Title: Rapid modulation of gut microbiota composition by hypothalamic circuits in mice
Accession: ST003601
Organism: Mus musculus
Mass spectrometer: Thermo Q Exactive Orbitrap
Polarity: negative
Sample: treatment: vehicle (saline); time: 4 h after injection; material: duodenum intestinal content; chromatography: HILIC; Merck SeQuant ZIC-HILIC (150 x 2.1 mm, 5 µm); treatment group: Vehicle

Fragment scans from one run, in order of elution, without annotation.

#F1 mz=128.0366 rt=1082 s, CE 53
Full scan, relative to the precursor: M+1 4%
m/e: 63.862 74.864 75.035 77.205 91.385 91.991 123.289 128.037
height: 10 11 11 12 11 16 12 100

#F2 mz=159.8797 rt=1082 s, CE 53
m/e: 61.988 63.968 91.993 141.870 159.880
height: 100 16 20 70 43

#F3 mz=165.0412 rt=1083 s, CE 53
m/e: 78.960 85.926 91.991 96.961
height: 100 62 70 74

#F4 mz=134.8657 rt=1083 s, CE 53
m/e: 65.015 66.010 80.066 89.025 92.026 106.145 134.867
height: 46 14 10 43 100 13 68

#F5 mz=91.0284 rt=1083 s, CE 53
m/e: 53.033 70.120 75.935 79.426
height: 92 94 99 100

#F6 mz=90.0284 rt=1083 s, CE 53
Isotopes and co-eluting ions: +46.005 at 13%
m/e: 59.612 59.745 60.062 71.396 74.321 90.029
height: 32 31 35 40 36 100

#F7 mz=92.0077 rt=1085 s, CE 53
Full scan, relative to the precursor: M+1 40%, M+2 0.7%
m/e: 53.182 65.450 69.701
height: 97 95 100

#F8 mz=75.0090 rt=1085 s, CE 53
m/e: 56.524 65.933 66.186 75.009
height: 10 10 8 100

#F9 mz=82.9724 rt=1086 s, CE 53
m/e: 55.606 57.966 62.841 66.231 67.477
height: 91 88 95 96 100

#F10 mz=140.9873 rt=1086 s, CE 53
m/e: 74.331 86.526 91.992 134.347
height: 67 88 100 88

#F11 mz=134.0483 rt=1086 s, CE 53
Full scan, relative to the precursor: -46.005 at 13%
m/e: 68.890 84.962 103.092 107.037 109.008 114.956 134.048
height: 18 20 24 61 21 26 100

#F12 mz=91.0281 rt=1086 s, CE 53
m/e: 51.870 61.240 74.839
height: 82 93 100

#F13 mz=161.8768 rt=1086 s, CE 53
m/e: 91.993 134.944 143.867 161.877
height: 71 55 100 69

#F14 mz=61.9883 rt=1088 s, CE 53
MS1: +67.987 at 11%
m/e: 61.988
height: 100

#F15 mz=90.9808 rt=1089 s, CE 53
m/e: 52.803 71.431 86.727
height: 89 100 92

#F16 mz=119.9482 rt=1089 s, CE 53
m/e: 61.988 72.955 84.986 91.989
height: 100 5 5 6

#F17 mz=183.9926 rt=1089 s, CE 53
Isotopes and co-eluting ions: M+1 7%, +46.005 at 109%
m/e: 68.996 69.999 113.991 136.180 166.054 180.006
height: 100 52 26 10 10 10

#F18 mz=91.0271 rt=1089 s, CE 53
m/e: 52.469 64.369 73.131 88.663
height: 90 89 93 100

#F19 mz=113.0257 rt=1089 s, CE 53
m/e: 68.996
height: 100

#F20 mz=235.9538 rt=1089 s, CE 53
m/e: 53.388 57.639 59.877 61.988 62.775 77.377 84.319 109.371 188.031
height: 5 5 5 100 7 5 6 6 7

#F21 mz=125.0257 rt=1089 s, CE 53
m/e: 61.988 88.924 91.991 125.025
height: 93 39 100 44

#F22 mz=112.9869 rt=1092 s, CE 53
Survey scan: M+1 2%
m/e: 68.996
height: 100

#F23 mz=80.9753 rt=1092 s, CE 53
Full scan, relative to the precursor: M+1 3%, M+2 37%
m/e: 51.170 59.826 67.262
height: 87 96 100

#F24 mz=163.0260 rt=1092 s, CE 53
m/e: 61.988 71.089 104.880 139.860
height: 100 48 49 53

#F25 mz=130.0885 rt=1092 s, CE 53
m/e: 61.988 88.041
height: 100 8

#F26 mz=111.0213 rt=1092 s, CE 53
m/e: 78.959 91.992 108.065 111.021
height: 100 55 31 65

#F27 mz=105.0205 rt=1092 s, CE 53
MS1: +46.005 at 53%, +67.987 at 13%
m/e: 50.560 59.014 63.279 82.468
height: 8 100 11 11

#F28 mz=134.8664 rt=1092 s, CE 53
m/e: 65.015 66.010 66.940 86.881 89.025 91.989 91.994 92.026 134.867
height: 37 12 11 12 49 12 19 89 100

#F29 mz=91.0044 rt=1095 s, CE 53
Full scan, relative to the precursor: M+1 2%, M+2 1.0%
m/e: 55.638 81.275
height: 100 98

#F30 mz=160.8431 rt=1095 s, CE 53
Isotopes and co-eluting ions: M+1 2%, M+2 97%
m/e: 59.014 59.903 64.940 65.025 71.014 73.030 74.093 85.030 91.990 91.995 160.843
height: 6 3 3 3 5 9 3 3 5 3 100
